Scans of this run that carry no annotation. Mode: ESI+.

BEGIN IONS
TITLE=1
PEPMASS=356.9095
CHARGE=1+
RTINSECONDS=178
90.9766 100
220.9345 70
288.9220 30
END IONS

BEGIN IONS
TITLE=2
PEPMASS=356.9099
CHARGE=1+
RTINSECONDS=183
90.9766 100
220.9346 83
288.9219 34
END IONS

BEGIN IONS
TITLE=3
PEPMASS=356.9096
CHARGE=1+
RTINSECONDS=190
90.9767 100
220.9346 80
288.9222 30
END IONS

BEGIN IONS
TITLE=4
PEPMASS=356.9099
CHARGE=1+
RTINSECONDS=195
90.9766 100
158.9643 3
220.9345 89
288.9221 36
END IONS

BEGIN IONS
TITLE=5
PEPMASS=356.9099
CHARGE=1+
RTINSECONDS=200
90.9766 100
158.9638 4
220.9345 73
288.9218 32
END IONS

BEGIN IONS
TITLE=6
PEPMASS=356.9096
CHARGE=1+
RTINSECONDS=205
90.9767 100
158.9638 4
220.9346 78
288.9218 29
END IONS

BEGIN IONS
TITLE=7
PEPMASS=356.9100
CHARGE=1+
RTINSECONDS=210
90.9766 100
220.9344 70
288.9221 33
END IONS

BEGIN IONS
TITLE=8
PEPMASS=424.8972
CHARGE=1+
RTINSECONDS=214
90.9766 100
158.9637 5
220.9344 82
288.9221 47
END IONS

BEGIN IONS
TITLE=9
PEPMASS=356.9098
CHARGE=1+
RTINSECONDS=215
90.9766 100
158.9646 4
220.9345 79
288.9221 33
END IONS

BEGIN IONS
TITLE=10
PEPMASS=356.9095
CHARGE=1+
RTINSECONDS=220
90.9766 100
158.9641 4
220.9345 85
288.9216 35
END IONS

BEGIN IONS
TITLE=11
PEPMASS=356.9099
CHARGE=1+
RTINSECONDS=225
90.9766 100
158.9640 6
220.9346 83
288.9218 34
END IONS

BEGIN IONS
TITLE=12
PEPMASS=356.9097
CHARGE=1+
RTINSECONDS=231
90.9766 100
158.9643 4
220.9345 76
288.9219 33
END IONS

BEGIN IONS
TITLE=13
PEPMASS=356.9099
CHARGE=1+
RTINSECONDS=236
90.9767 100
220.9347 73
288.9221 33
END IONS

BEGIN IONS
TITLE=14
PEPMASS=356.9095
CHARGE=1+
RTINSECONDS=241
90.9766 100
158.9637 5
220.9344 73
288.9216 32
END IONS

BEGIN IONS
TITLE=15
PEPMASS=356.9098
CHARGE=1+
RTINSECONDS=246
90.9767 100
158.9641 5
220.9346 84
288.9219 40
END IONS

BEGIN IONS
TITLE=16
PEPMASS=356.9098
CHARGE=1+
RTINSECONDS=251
90.9766 100
158.9639 4
220.9346 78
288.9218 31
END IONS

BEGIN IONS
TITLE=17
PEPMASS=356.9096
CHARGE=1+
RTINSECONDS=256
90.9766 100
158.9638 3
220.9344 79
288.9218 32
END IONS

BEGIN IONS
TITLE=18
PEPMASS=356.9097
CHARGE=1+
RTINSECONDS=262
90.9766 100
158.9641 5
220.9346 75
288.9215 32
END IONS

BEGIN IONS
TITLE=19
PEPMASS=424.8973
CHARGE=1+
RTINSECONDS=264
90.9766 100
158.9645 5
220.9344 82
288.9215 47
END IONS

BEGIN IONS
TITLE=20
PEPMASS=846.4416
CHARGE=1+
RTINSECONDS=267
107.0855 5
119.0855 100
135.0803 28
281.1383 6
415.2114 22
END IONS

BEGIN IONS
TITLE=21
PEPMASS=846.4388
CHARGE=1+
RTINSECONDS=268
107.0855 4
119.0855 100
135.0803 30
147.0654 4
281.1375 6
415.2102 20
END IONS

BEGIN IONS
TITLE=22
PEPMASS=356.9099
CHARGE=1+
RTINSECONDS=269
90.9766 100
220.9345 78
288.9218 33
END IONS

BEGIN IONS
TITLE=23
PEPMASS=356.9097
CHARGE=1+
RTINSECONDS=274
90.9767 100
158.9642 4
220.9345 78
288.9220 34
END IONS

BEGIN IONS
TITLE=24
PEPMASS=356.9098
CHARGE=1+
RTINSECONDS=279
90.9767 100
158.9636 4
220.9346 78
288.9220 29
END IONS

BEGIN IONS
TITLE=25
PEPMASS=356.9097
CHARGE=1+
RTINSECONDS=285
90.9766 100
158.9644 5
220.9344 74
288.9215 27
END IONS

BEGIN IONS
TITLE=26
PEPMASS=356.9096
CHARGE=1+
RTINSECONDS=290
90.9766 100
158.9638 4
220.9345 69
288.9219 32
END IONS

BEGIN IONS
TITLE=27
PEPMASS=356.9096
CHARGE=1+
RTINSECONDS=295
90.9766 100
158.9640 6
220.9346 75
288.9222 27
END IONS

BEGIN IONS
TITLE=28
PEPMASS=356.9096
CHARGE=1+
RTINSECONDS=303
90.9766 100
158.9641 5
220.9345 73
288.9215 26
END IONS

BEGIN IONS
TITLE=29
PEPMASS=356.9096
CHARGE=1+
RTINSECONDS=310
90.9766 100
158.9640 5
220.9345 80
288.9217 38
END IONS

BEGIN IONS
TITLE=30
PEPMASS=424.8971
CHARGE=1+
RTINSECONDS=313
90.9766 100
158.9639 4
220.9344 89
288.9216 48
END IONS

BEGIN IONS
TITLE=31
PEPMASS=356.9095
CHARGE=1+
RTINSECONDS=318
90.9766 100
158.9638 6
220.9343 78
288.9216 33
END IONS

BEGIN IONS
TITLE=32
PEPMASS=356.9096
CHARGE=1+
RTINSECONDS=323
90.9766 100
158.9640 5
220.9344 72
288.9214 30
END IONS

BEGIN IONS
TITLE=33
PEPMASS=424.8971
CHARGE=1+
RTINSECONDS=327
90.9766 100
220.9345 82
288.9215 43
END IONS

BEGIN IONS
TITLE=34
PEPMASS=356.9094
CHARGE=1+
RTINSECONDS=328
90.9766 100
158.9638 4
220.9347 82
288.9219 37
END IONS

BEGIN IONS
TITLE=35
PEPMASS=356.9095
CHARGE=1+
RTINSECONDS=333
90.9766 100
158.9638 5
220.9344 72
288.9218 31
END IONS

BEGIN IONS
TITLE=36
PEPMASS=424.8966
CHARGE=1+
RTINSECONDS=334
90.9766 100
158.9639 5
220.9344 81
288.9211 44
END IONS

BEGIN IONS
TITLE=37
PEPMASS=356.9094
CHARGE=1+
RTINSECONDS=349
90.9766 100
158.9643 5
220.9344 70
288.9218 31
END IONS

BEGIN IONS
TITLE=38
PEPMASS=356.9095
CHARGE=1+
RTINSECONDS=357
90.9766 100
158.9637 5
220.9345 65
288.9221 28
END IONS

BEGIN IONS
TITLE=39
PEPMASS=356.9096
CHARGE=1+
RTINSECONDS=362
90.9766 100
158.9643 7
220.9345 80
288.9218 32
END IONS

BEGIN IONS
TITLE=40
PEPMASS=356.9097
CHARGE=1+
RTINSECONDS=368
90.9766 100
158.9639 6
220.9344 83
288.9214 36
END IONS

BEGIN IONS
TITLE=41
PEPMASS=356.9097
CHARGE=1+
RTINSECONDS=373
90.9766 100
158.9639 6
220.9346 78
288.9215 27
END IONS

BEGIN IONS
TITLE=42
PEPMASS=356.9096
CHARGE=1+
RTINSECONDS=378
90.9766 100
158.9638 4
220.9346 70
288.9216 34
END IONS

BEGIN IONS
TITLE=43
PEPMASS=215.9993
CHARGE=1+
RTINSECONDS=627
87.9770 100
173.9885 56
END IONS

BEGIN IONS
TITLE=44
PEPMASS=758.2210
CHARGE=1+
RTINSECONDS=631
91.0574 29
149.0450 13
167.0552 34
225.0429 16
239.0947 20
299.0615 100
344.9763 13
359.0283 36
415.0359 13
429.0891 12
END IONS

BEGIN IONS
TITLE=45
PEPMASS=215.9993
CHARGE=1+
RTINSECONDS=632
87.9770 100
173.9887 55
END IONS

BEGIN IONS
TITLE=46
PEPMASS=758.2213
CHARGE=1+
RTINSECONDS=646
91.0574 31
167.0554 34
225.0427 17
239.0950 24
299.0616 100
344.9761 14
355.0703 12
359.0283 39
415.0362 12
429.0885 12
END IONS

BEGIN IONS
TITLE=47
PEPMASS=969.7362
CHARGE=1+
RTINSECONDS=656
82.1096 4
335.2188 26
450.7778 5
493.4239 5
657.5035 24
685.4656 16
962.1893 6
969.7351 100
END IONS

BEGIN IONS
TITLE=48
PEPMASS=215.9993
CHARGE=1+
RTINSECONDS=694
87.9770 100
173.9885 62
END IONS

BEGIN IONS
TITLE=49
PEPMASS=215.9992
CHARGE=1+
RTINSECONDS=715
87.9770 100
173.9885 62
END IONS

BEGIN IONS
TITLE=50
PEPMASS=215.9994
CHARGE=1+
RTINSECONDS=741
87.9770 100
173.9886 65
END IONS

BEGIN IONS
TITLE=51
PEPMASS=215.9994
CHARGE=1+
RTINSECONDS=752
87.9771 100
173.9887 64
END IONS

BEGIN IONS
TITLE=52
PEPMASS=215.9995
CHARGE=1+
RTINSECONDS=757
87.9771 100
173.9886 64
END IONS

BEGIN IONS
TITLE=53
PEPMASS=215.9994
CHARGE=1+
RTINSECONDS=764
87.9771 100
173.9886 62
END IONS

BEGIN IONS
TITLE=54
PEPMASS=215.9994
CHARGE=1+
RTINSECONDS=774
87.9770 100
173.9886 69
END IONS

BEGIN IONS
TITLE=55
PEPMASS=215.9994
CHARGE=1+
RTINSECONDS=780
87.9771 100
173.9887 61
END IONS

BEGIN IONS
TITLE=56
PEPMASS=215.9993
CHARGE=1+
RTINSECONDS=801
87.9771 100
173.9886 67
END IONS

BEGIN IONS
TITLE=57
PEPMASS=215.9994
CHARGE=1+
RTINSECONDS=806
87.9770 100
173.9886 59
END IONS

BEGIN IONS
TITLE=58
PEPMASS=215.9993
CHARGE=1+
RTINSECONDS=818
87.9771 100
173.9886 54
END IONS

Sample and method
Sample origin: Tunicata
Acquired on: 6545 Q-TOF LC/MS
Preparation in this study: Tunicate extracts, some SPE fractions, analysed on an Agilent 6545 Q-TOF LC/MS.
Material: tunicate
Method: Agilent 6545 Q-TOF LC/MS
Title: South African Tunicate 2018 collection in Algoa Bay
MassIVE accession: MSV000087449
